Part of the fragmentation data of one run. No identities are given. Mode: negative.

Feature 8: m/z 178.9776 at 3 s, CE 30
{"peakList": {"134.987": 999,"90.997": 687,"178.978": 89,"104.927": 40,"164.950": 16,"103.920": 13,"135.992": 11}}

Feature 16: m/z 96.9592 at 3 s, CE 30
{"peakList": {"96.959": 999,"78.958": 121,"79.956": 58}}

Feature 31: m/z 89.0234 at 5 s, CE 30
{"peakList": {"89.023": 999,"71.904": 22,"55.152": 18}}

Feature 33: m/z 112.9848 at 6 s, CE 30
{"peakList": {"68.995": 999,"112.985": 36,"69.034": 12}}

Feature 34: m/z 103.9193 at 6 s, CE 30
{"peakList": {"103.919": 999,"87.924": 41,"62.645": 30,"69.918": 24,"73.858": 22,"59.730": 22}}

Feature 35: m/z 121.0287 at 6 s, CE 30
{"peakList": {"121.029": 999,"93.034": 33,"109.513": 18,"94.605": 17,"68.394": 16,"57.748": 14}}

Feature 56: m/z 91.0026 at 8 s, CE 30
{"peakList": {"72.828": 999,"68.467": 975,"57.603": 920,"59.625": 879,"67.246": 876,"57.242": 790}}

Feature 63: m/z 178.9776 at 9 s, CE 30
{"peakList": {"134.987": 999,"90.997": 683,"178.978": 142,"104.927": 41,"164.944": 14}}

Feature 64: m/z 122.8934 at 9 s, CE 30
{"peakList": {"122.893": 999,"78.997": 807,"87.924": 502,"94.992": 198,"95.013": 189}}

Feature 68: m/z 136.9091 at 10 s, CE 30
{"peakList": {"92.919": 999,"93.033": 216,"108.021": 56,"51.037": 41,"86.091": 41}}

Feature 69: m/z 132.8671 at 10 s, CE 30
{"peakList": {"132.867": 999,"103.919": 91,"67.017": 48,"92.626": 48,"112.826": 46,"68.392": 45,"57.677": 44,"53.705": 40,"67.582": 40}}

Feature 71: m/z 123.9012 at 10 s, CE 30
{"peakList": {"87.924": 999,"105.935": 257,"86.120": 108}}

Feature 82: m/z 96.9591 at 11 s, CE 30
{"peakList": {"96.959": 999,"78.958": 126,"79.956": 54}}

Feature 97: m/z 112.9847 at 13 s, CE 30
{"peakList": {"68.995": 999,"112.985": 17,"61.987": 12,"69.033": 11}}

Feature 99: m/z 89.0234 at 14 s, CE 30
{"peakList": {"89.023": 999,"71.013": 35,"87.375": 24,"52.320": 21,"53.117": 21,"53.820": 21,"67.990": 20,"64.743": 20,"57.784": 19}}

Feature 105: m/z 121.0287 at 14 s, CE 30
{"peakList": {"121.029": 999,"93.034": 46,"108.021": 24,"90.929": 20,"104.111": 20,"84.075": 19}}

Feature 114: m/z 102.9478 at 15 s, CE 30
{"peakList": {"87.924": 999,"92.627": 382,"78.723": 221,"63.340": 201,"90.105": 199,"56.518": 197,"95.677": 193,"55.184": 188,"53.683": 167,"51.712": 165}}

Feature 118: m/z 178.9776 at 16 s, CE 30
{"peakList": {"134.987": 999,"90.997": 670,"178.977": 89,"104.927": 18,"164.944": 13}}

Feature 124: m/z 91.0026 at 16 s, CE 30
{"peakList": {"78.367": 999,"56.543": 920,"56.486": 854}}

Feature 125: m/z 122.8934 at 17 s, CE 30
{"peakList": {"122.893": 999,"78.997": 812,"87.924": 227,"94.992": 201,"95.013": 161,"55.897": 105,"50.065": 94}}

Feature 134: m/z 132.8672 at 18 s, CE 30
{"peakList": {"132.867": 999,"103.919": 68,"79.033": 44,"111.881": 43,"115.003": 42,"78.958": 40,"63.900": 35}}

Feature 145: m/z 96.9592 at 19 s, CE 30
{"peakList": {"96.959": 999,"78.958": 124,"79.956": 50}}

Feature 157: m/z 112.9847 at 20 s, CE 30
{"peakList": {"68.995": 999,"112.985": 34,"69.033": 14}}

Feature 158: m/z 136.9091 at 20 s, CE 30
{"peakList": {"92.919": 999,"93.034": 269,"133.875": 55,"128.049": 46,"87.925": 44,"108.021": 37,"78.044": 36}}

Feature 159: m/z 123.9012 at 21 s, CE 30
{"peakList": {"87.924": 999,"105.935": 551,"68.346": 112,"73.597": 107,"54.254": 106,"52.154": 89}}

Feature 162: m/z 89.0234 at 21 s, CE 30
{"peakList": {"89.023": 999,"59.013": 21,"65.925": 20,"55.959": 16}}

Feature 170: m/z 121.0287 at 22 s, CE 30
{"peakList": {"121.029": 999,"93.034": 34,"119.520": 28,"115.196": 25,"81.676": 25,"91.507": 24,"86.718": 19,"63.811": 18}}

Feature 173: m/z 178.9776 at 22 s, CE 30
{"peakList": {"134.987": 999,"90.997": 607,"178.978": 111,"104.927": 35,"164.942": 11,"103.920": 10}}

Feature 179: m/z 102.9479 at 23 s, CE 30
{"peakList": {"87.924": 999,"59.012": 584,"57.033": 506,"57.046": 338,"65.924": 332}}

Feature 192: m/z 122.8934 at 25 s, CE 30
{"peakList": {"122.894": 999,"78.997": 685,"95.013": 167,"87.924": 118}}

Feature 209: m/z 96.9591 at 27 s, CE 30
{"peakList": {"96.959": 999,"78.958": 114,"79.956": 49}}

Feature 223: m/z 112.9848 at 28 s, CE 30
{"peakList": {"68.995": 999,"112.985": 34,"69.033": 19}}

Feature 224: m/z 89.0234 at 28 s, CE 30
{"peakList": {"89.023": 999,"78.786": 24,"69.123": 21,"78.790": 20,"56.211": 17}}

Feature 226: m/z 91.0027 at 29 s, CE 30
{"peakList": {"50.150": 999,"63.877": 998,"64.991": 953,"74.018": 946,"50.997": 907,"70.318": 834}}

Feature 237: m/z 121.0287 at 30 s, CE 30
{"peakList": {"121.029": 999,"93.034": 38,"75.907": 23,"53.061": 20}}

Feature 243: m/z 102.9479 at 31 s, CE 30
{"peakList": {"87.924": 999,"57.033": 261,"59.013": 183,"70.040": 168}}

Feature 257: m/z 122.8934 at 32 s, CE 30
{"peakList": {"122.893": 999,"78.997": 881,"87.924": 450,"94.992": 403,"95.013": 217,"119.920": 91,"50.070": 86}}

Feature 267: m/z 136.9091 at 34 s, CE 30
{"peakList": {"92.919": 999,"93.033": 234,"87.925": 43}}

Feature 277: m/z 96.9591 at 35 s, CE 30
{"peakList": {"96.959": 999,"78.958": 122,"79.956": 58}}

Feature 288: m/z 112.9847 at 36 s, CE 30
{"peakList": {"68.995": 999,"112.985": 17,"69.033": 17,"61.987": 12}}

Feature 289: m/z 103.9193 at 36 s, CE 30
{"peakList": {"103.919": 999,"87.924": 25,"83.858": 18,"56.216": 17}}

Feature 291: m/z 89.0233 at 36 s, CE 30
{"peakList": {"89.023": 999,"71.012": 27,"84.124": 23,"57.335": 22,"50.489": 18}}

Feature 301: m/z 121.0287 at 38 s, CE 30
{"peakList": {"121.029": 999,"93.033": 46,"92.627": 30,"85.641": 28,"62.656": 25,"112.598": 24,"53.129": 23,"67.393": 23,"63.475": 22,"59.877": 22}}

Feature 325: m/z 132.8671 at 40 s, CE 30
{"peakList": {"132.867": 999,"104.985": 37,"103.919": 29,"61.987": 26,"103.988": 21,"106.030": 14,"55.897": 13}}

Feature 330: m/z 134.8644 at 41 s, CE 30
{"peakList": {"134.865": 999,"90.997": 219,"103.919": 54,"87.924": 18,"116.941": 13,"62.944": 10}}

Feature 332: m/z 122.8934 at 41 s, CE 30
{"peakList": {"78.997": 999,"122.893": 757,"87.924": 228,"95.013": 175,"94.992": 166,"76.009": 108}}

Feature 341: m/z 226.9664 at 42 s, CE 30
{"peakList": {"130.983": 999,"158.978": 643,"114.988": 431,"86.993": 141,"102.988": 99,"70.998": 94,"131.984": 70,"159.979": 33,"115.989": 17,"164.938": 12}}

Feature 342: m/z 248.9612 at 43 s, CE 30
{"peakList": {"112.985": 999}}

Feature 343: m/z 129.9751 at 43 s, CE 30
{"peakList": {"61.987": 999,"102.988": 16}}

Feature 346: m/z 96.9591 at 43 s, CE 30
{"peakList": {"96.959": 999,"78.958": 86,"79.956": 50}}

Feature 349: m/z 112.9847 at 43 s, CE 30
{"peakList": {"68.994": 999,"84.990": 779,"95.599": 156,"94.540": 153,"64.822": 127,"57.272": 125,"52.535": 119,"51.625": 107}}

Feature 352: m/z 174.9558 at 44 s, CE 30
{"peakList": {"146.961": 999,"118.965": 487,"164.924": 33,"158.129": 18,"130.087": 17,"70.043": 16,"103.088": 16,"70.040": 16,"110.894": 15,"84.001": 14}}

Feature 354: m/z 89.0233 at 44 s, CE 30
{"peakList": {"89.023": 999,"71.013": 34,"87.008": 25,"67.100": 22}}

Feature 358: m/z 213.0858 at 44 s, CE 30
{"peakList": {"145.098": 999,"103.919": 121,"164.919": 50,"200.785": 29,"138.025": 26,"157.169": 26,"67.089": 23}}

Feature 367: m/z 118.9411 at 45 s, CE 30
{"peakList": {"118.941": 999,"95.951": 344}}

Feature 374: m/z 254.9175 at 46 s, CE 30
{"peakList": {"186.929": 999,"96.959": 95,"158.934": 68,"118.941": 51,"112.985": 14,"164.992": 12,"97.881": 11}}

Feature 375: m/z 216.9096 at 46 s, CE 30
{"peakList": {"96.959": 999,"216.910": 13}}

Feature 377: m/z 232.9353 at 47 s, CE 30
{"peakList": {"96.959": 999,"186.929": 206,"164.937": 40,"164.948": 39,"118.941": 24,"158.935": 11}}

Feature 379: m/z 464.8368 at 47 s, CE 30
{"peakList": {"260.874": 999,"328.862": 259,"96.959": 140,"112.985": 107,"396.850": 102,"164.948": 48,"393.918": 33,"356.333": 31,"412.779": 29,"312.848": 27}}

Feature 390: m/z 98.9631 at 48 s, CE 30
{"peakList": {"98.963": 999,"81.952": 313}}

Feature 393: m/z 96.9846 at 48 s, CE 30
{"peakList": {"79.956": 999,"78.958": 195,"96.985": 141}}

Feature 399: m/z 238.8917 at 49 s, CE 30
{"peakList": {"96.959": 999,"78.958": 76,"164.944": 11}}

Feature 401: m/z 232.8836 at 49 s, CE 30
{"peakList": {"96.959": 999}}

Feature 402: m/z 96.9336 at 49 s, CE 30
{"peakList": {"79.956": 999,"78.958": 319,"96.932": 118}}

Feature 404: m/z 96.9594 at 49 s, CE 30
{"peakList": {"96.959": 999,"79.956": 55,"78.958": 21}}

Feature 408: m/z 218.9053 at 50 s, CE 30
{"peakList": {"96.959": 999,"98.955": 876,"98.963": 144,"218.906": 12,"164.932": 11,"97.958": 11}}

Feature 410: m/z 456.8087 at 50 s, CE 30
{"peakList": {"96.959": 999,"216.910": 271,"358.843": 17}}

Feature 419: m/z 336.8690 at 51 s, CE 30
{"peakList": {"96.959": 999,"216.910": 311}}

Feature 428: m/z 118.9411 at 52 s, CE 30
{"peakList": {"118.941": 999,"95.951": 328,"61.987": 102,"84.868": 89}}

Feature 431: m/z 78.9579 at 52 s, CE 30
{"peakList": {"78.958": 999,"78.918": 11}}

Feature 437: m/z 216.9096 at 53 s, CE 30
{"peakList": {"96.959": 999}}

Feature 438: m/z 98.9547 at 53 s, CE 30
{"peakList": {"98.955": 999,"81.952": 51}}

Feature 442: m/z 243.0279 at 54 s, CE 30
{"peakList": {"78.958": 999,"243.028": 173,"164.937": 42,"179.882": 31,"164.987": 22,"132.088": 17,"116.843": 17,"114.970": 16,"84.959": 15}}

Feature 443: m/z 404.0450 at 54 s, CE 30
{"peakList": {"96.959": 999}}

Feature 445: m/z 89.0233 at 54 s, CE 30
{"peakList": {"89.023": 999,"87.008": 25,"71.013": 22,"65.021": 11}}

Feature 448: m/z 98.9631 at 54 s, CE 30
{"peakList": {"98.963": 999,"81.952": 290}}

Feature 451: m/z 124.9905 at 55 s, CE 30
{"peakList": {"96.959": 999,"124.991": 328,"79.956": 24,"78.958": 24}}

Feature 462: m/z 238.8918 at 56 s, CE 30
{"peakList": {"96.959": 999,"78.958": 15,"238.895": 10}}

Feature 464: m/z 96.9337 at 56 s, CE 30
{"peakList": {"79.956": 999,"78.958": 419,"96.935": 130}}

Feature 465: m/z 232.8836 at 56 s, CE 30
{"peakList": {"96.959": 999,"152.917": 24}}

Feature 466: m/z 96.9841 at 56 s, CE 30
{"peakList": {"79.956": 999,"78.958": 456,"96.981": 100}}

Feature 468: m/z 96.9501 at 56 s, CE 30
{"peakList": {"79.956": 999,"78.958": 417}}

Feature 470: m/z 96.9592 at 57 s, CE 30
{"peakList": {"96.959": 999,"79.956": 57,"78.958": 21}}

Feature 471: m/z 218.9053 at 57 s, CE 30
{"peakList": {"96.959": 999,"98.955": 818,"98.963": 147,"156.939": 36,"172.880": 33,"97.958": 13}}

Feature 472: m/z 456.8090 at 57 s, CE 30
{"peakList": {"96.959": 999,"216.910": 273,"358.844": 23}}

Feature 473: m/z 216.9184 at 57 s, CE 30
{"peakList": {"96.959": 999}}

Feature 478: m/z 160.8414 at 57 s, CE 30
{"peakList": {"160.842": 999,"96.959": 25,"93.127": 7}}

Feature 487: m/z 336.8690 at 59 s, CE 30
{"peakList": {"96.959": 999,"216.910": 296}}

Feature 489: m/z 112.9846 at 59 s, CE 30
{"peakList": {"68.995": 999,"81.952": 30}}

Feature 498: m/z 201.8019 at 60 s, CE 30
{"peakList": {"164.836": 999,"201.802": 426,"166.833": 338,"96.959": 220,"164.937": 33,"154.907": 20,"165.837": 18,"79.955": 14}}

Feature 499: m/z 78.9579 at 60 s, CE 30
{"peakList": {"78.958": 999}}

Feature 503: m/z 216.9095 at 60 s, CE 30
{"peakList": {"96.959": 999}}

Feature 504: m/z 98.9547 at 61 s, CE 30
{"peakList": {"98.955": 999,"81.952": 51,"79.956": 6}}

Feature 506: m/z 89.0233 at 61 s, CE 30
{"peakList": {"89.023": 999,"71.013": 42,"87.008": 20,"57.076": 11}}

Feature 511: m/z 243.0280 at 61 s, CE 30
{"peakList": {"78.958": 999,"243.028": 198,"179.882": 59,"164.933": 33,"164.944": 32,"96.968": 30,"164.917": 26,"105.109": 25,"65.881": 22}}

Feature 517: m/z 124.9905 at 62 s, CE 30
{"peakList": {"96.959": 999,"124.991": 335,"79.956": 25,"78.958": 18}}

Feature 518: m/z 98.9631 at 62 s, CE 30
{"peakList": {"98.963": 999,"81.952": 273,"81.960": 41}}

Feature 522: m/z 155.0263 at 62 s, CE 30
{"peakList": {"96.959": 999,"155.027": 350,"78.958": 14}}

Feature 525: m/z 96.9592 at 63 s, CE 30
{"peakList": {"96.959": 999,"79.956": 55,"78.958": 24}}

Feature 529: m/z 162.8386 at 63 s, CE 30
{"peakList": {"162.839": 999,"159.859": 7}}

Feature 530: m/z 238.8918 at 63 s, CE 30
{"peakList": {"96.959": 999,"78.958": 20}}

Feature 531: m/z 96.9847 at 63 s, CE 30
{"peakList": {"79.956": 999,"78.958": 495,"96.986": 126}}

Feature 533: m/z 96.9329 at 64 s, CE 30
{"peakList": {"79.956": 999,"78.958": 536,"96.934": 133}}

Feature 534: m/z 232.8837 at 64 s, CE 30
{"peakList": {"96.959": 999,"152.917": 41,"164.940": 24,"192.052": 11}}

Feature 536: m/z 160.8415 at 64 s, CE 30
{"peakList": {"160.842": 999,"149.965": 5}}

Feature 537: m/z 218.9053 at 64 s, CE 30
{"peakList": {"96.959": 999,"98.955": 845,"98.963": 181,"172.880": 64,"156.938": 18,"164.938": 16,"97.958": 14,"191.152": 11}}

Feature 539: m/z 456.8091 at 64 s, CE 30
{"peakList": {"96.959": 999,"216.910": 271,"164.943": 18}}

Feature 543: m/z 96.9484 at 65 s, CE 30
{"peakList": {"79.956": 999,"78.958": 593}}

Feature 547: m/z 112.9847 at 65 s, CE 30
{"peakList": {"68.995": 999,"112.985": 35}}

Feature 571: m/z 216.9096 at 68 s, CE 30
{"peakList": {"96.959": 999,"216.911": 13}}

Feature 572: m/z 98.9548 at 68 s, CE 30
{"peakList": {"98.955": 999,"81.952": 49}}

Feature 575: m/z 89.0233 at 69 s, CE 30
{"peakList": {"89.023": 999,"71.013": 37,"87.008": 33,"53.998": 19,"55.910": 16}}

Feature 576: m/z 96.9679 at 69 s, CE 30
{"peakList": {"79.956": 999,"78.958": 703}}

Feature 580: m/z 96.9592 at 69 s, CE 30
{"peakList": {"96.959": 999,"79.956": 56,"78.958": 41}}

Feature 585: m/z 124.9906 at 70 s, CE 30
{"peakList": {"96.959": 999,"124.991": 378,"79.956": 44}}

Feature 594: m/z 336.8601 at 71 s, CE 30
{"peakList": {"96.959": 999,"216.910": 270,"218.887": 14,"164.945": 11}}

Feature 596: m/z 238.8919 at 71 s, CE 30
{"peakList": {"96.959": 999,"170.884": 89,"78.958": 64,"164.943": 31,"103.919": 30,"158.934": 26,"223.029": 19,"180.914": 18}}

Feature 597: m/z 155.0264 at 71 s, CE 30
{"peakList": {"96.959": 999,"155.027": 219,"78.958": 32,"126.903": 31}}

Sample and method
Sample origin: Homo sapiens
Mass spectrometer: Thermo Q Exactive Orbitrap
Material: cultured cells
Method: negative mode, reversed phase
Strain: T24 bladder cancer cell line
Time: 24 h
Sample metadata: treatment: Hypoxia plus glucose restriction; sample source: T24 cells
Title: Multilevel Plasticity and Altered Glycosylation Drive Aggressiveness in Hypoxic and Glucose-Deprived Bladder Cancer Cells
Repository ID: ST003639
